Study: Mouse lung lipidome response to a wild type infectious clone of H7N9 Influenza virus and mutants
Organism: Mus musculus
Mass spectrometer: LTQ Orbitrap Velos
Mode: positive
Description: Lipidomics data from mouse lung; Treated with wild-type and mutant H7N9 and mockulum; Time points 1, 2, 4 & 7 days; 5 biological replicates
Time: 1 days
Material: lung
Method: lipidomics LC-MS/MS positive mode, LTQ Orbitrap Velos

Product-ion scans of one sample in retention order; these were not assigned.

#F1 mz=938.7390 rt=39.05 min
mass = [920.7073,793.5250,792.6923,878.8345,921.6085,880.7183,923.2538,902.7256,624.4254,601.2786,703.2671,797.6302,922.3794,682.3994,857.5415,836.9119,875.9641,753.8998,894.7644,484.2812,345.1104,543.8964,195.1047,344.1266,877.5687,736.0721,715.5582,908.8761]
abundance = [100,74,73,46,41,36,32,26,25,22,22,22,21,20,19,18,18,18,17,16,16,15,14,13,12,12,12,12]

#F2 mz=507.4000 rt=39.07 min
mass = [462.3822,489.3868,155.1780,461.3695,448.5002,447.4494,490.3684,471.4569,253.0796,285.0229,156.1659,283.1141,308.2196,225.0536,290.1833,491.3005,419.1363,420.3067,477.4204,284.0810,195.2346,140.9817,303.2618,313.2869,443.4216,289.2546,417.2093,235.2081]
abundance = [100,57,27,20,15,13,12,11,10,10,9,9,8,7,7,6,6,5,4,4,4,4,4,3,3,3,3,3]

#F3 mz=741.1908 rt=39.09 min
mass = [723.5521,643.5740,681.5697,696.5417,682.5049,680.4658,649.6061,659.1152,600.5297,724.4095,569.3967,722.5430,599.5404,428.1815,552.3097,558.6013,615.6799,459.2386,455.3661,433.4167,523.3510,184.0218,631.6343,501.4253,437.2606,522.3464,694.6190,562.4924]
abundance = [100,93,66,33,28,27,22,19,19,14,14,13,13,13,12,11,10,9,9,9,9,9,9,9,8,8,8,8]

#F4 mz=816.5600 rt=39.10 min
mass = [599.6351,631.6860,798.7253,184.0270,799.6011,645.6012,784.5354,743.8722,632.9786,269.2642,600.4703,766.5657,717.4424,630.5314,624.6466,353.0127,756.7002,621.9554,756.0210,771.7026,661.7901,781.7544,605.6652,623.3333,343.3463,601.3977,448.3610,502.1975]
abundance = [100,52,13,12,7,6,5,5,5,5,5,5,4,4,4,4,4,3,3,3,3,3,2,2,2,2,2,2]

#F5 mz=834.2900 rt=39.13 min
mass = [649.5735,747.5281,816.8604,355.1286,575.6676,648.8301,357.1546,815.6409,774.6213,184.1509,661.6970,736.6405,771.7296,650.1891,627.6940,599.7162,356.2846,746.5269,281.1155,431.2396,775.6226,817.8110,445.2314,635.6024,773.6328,267.0059,600.5837,776.5996]
abundance = [100,40,24,17,13,13,12,12,11,9,9,8,7,7,7,6,6,5,5,5,4,4,4,4,4,3,3,3]

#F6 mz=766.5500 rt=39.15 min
mass = [549.5009,625.5635,748.3878,749.6149,183.9879,581.5231,364.3410,730.7020,577.6302,623.6805,403.3577,388.4010,437.2711,708.4658,685.6520,406.3491,703.6251,707.5164,527.2728,647.6169,526.6674,617.4510,405.1666,709.5609,241.1746,575.5178,521.4296,413.1791]
abundance = [100,64,39,30,12,10,8,8,7,6,6,6,6,6,5,5,4,4,4,4,4,4,4,4,4,3,3,3]

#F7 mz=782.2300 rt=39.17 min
mass = [782.2284,747.1489,183.9969,723.7175,764.5433,763.6206,507.2483,641.6980]
abundance = [100,5,3,1,1,1,1,1]

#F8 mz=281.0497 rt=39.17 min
mass = [281.0502,265.0189,266.9980]
abundance = [100,13,3]

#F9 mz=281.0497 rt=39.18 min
mass = [263.1837,245.2530,221.0995,235.2852,223.0304,169.1586,264.2433,262.2676,205.1223,123.0345,137.1250,149.1882,237.1188,207.2033,265.1952,239.1276,253.2343,97.1287,193.1649,203.0920,246.2402,238.1389,222.1877,184.1253,223.9182,187.1914,175.1465,161.1598]
abundance = [100,20,11,9,8,7,6,6,5,4,4,4,4,4,4,4,3,3,3,3,3,3,3,3,3,3,2,2]

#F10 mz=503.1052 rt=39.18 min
mass = [149.0441,299.0604,281.0497,344.9748,415.0346,221.0833,167.0546,359.0269,341.0161,326.9644,239.0936,147.0650,225.0423]
abundance = [100,84,66,52,38,23,21,19,13,11,9,7,2]

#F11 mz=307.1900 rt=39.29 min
mass = [148.9571,166.9885,289.0978,141.0569,85.1017,99.0777,290.0989]
abundance = [100,31,29,24,19,8,3]

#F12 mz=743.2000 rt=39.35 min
mass = [725.6254,602.6174,645.6550,571.5266,724.5398,683.3904,644.7972,383.2053,549.4274,613.2134,698.5739,195.0062,525.0701,459.3315,699.5116,415.1194,184.0316,382.2468,589.6501,601.5968,600.5970,461.2539,684.4174,685.5355,255.1544,642.3170,643.3811,456.5065]
abundance = [100,97,83,77,57,55,53,44,34,29,28,27,25,23,22,20,19,18,18,16,16,15,15,15,14,14,14,13]
